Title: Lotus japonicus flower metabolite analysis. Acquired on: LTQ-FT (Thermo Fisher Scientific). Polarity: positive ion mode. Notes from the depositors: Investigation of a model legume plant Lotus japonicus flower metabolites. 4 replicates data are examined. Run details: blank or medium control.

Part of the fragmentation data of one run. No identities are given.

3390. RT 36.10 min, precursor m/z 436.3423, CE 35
149.0729 ... 3
243.8167 ... 1
260.3188 ... 2
279.1456 ... 1
287.1062 ... 1
303.1700 ... 2
322.6750 ... 1
389.0243 ... 3
390.3824 ... 11
390.9964 ... 100
392.0670 ... 10
394.1965 ... 2
395.0071 ... 2
415.0750 ... 3
416.6561 ... 2
418.9574 ... 2

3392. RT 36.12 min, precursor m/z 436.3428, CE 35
149.0617 ... 4
279.0519 ... 2
289.0452 ... 2
303.1985 ... 4
372.8295 ... 1
388.9937 ... 2
390.3271 ... 9
390.9751 ... 100
392.0774 ... 10
393.3280 ... 2
394.9731 ... 1
416.4496 ... 1
417.1428 ... 1
419.0963 ... 1
420.7399 ... 2

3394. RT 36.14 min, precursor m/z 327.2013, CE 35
133.0340 ... 8
177.0782 ... 4
221.1581 ... 2
239.1362 ... 1
250.9632 ... 1
280.9673 ... 1
283.1259 ... 100
285.0339 ... 2
287.0383 ... 1
309.0885 ... 1

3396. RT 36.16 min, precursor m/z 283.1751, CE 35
89.0086 ... 3
132.9887 ... 7
177.0064 ... 5
239.1343 ... 100
240.9463 ... 1
265.0640 ... 1

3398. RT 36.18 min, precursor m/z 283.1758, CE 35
88.9937 ... 3
132.9764 ... 6
177.1028 ... 6
195.1469 ... 2
239.0796 ... 100
240.9272 ... 1
265.1479 ... 1

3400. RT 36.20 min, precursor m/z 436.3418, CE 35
149.1120 ... 3
260.9174 ... 1
278.8879 ... 3
303.1379 ... 2
321.2249 ... 1
377.1272 ... 3
383.1653 ... 2
389.0146 ... 3
390.9958 ... 100
391.9844 ... 10
394.2705 ... 1
394.9015 ... 2
395.9040 ... 1
415.0192 ... 4
417.0952 ... 3
419.1849 ... 1

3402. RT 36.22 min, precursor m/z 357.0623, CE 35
311.0331 ... 2
315.0662 ... 3
315.8707 ... 1
324.9957 ... 12
326.0930 ... 2
339.0496 ... 100
340.0405 ... 33
340.9363 ... 18
342.0079 ... 5
343.0252 ... 2

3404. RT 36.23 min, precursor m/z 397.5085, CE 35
130.1160 ... 48
212.0839 ... 17
250.9401 ... 15
277.3145 ... 14
301.0781 ... 18
303.0168 ... 23
305.2210 ... 22
306.1475 ... 15
314.9660 ... 21
317.2803 ... 14
337.4185 ... 17
349.2109 ... 15
349.9482 ... 19
350.9586 ... 100
351.8834 ... 87
353.1579 ... 80
354.8852 ... 70
356.0214 ... 20
356.9756 ... 62
358.8145 ... 25
361.1155 ... 40
361.8333 ... 14
363.1519 ... 20
375.4167 ... 20
378.0801 ... 38
378.8312 ... 66
379.9460 ... 72
381.1295 ... 40

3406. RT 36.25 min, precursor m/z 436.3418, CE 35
149.0887 ... 3
167.0053 ... 1
260.2208 ... 1
261.0215 ... 1
279.1967 ... 1
288.8876 ... 2
303.1931 ... 3
382.7257 ... 2
388.8513 ... 2
390.9466 ... 100
392.1403 ... 9
393.7357 ... 1
394.6877 ... 1
400.8807 ... 3
415.1022 ... 1
417.1103 ... 2
418.7650 ... 2
419.5120 ... 2
420.7285 ... 1

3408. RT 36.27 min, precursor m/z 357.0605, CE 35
220.9386 ... 2
310.9692 ... 1
314.9861 ... 2
316.0536 ... 1
325.0177 ... 11
326.1125 ... 5
339.0257 ... 100
340.0526 ... 32
340.9722 ... 20
341.9815 ... 5
342.9720 ... 3
343.9904 ... 1

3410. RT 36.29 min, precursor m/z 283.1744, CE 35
89.1238 ... 3
133.1159 ... 8
176.9847 ... 7
239.1868 ... 100

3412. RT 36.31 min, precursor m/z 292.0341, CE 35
234.7304 ... 1
237.1087 ... 2
245.0095 ... 5
246.2148 ... 2
247.0846 ... 2
249.0244 ... 1
249.8580 ... 1
251.0273 ... 100
252.0906 ... 4
273.0274 ... 3
274.1615 ... 1
275.1817 ... 2
